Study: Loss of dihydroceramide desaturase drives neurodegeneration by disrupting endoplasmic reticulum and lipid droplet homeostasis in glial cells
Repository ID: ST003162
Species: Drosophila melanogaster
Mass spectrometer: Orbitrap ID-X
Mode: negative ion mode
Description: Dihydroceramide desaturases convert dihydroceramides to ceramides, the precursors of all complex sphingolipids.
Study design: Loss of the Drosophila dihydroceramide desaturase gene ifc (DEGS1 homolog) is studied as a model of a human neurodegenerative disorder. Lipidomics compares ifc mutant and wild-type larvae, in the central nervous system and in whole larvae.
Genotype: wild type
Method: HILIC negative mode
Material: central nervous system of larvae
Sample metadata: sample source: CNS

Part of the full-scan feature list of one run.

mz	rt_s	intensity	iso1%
142.998	208	2.4e3	-
174.964	208	2.1e3	-
214.028	208	2.0e3	-
142.051	210	4.6e3	-
144.056	210	3.3e3	-
132.030	210	2.2e3	-
70.946	212	1.8e4	-
70.945	212	4.3e3	-
110.940	212	2.5e3	-
159.067	212	1.9e3	-
155.036	212	1.9e3	-
134.865	214	9.8e3	-
111.009	214	2.2e3	-
124.040	214	2.0e3	-
72.943	216	1.5e4	-
87.973	216	7.2e3	-
89.970	216	4.6e3	-
135.895	216	4.0e3	-
72.942	216	3.5e3	-
127.015	216	2.0e3	-
142.973	218	7.4e3	-
140.976	218	6.1e3	-
173.056	218	5.0e3	-
170.997	218	4.6e3	-
205.075	218	4.0e3	-
68.996	218	2.5e3	-
96.922	218	2.2e3	-
225.113	218	1.9e3	-
135.030	220	2.1e4	-
173.009	220	1.7e4	-
187.098	220	1.6e4	-
169.098	220	1.5e4	9
136.863	220	7.0e3	-
117.019	220	6.2e3	-
125.036	220	6.0e3	-
142.051	220	5.4e3	-
182.057	220	4.6e3	-
129.056	220	4.4e3	-
84.020	220	3.8e3	-
158.036	220	3.2e3	-
194.057	220	1.9e3	-
182.036	220	1.9e3	-
197.068	220	1.8e3	-
116.035	221	2.5e4	-
208.935	221	2.5e4	-
157.052	221	1.7e4	-
293.176	221	1.5e4	-
114.020	221	1.2e4	-
191.020	221	1.1e4	-
155.046	221	1.0e4	-
141.030	221	9.8e3	-
111.019	221	9.0e3	-
131.046	221	8.9e3	-
210.932	221	8.0e3	-
226.012	221	7.6e3	-
112.051	221	6.9e3	-
132.030	221	6.9e3	-
162.982	221	6.6e3	-
137.035	221	6.3e3	-
109.041	221	5.9e3	-
99.009	221	5.9e3	-
133.041	221	5.3e3	-
116.072	221	5.2e3	-
228.990	221	4.7e3	-
110.025	221	4.6e3	-
142.998	221	4.4e3	-
108.020	221	3.7e3	-
116.034	221	3.7e3	-
146.046	221	3.5e3	-
131.035	221	3.4e3	-
277.129	221	3.2e3	-
134.036	221	3.1e3	-
123.020	221	2.9e3	-
133.052	221	2.8e3	-
149.046	221	2.6e3	-
144.066	221	2.4e3	-
93.019	221	2.3e3	-
135.020	221	2.2e3	-
440.872	221	2.1e3	-
126.031	221	2.1e3	-
233.103	221	2.1e3	-
228.009	221	2.1e3	-
201.077	221	2.0e3	-
168.020	221	1.9e3	-
84.009	221	1.9e3	-
228.205	221	1.9e3	-
202.062	221	1.8e3	-
129.030	221	1.8e3	-
319.097	223	2.5e4	-
283.259	223	1.3e4	-
128.034	223	1.1e4	-
91.029	223	9.9e3	-
102.020	223	8.3e3	-
179.055	223	7.2e3	-
88.003	223	7.1e3	-
159.031	223	7.1e3	-
132.929	223	6.7e3	-
96.009	223	6.6e3	-
136.051	223	6.5e3	-
187.061	223	6.4e3	-
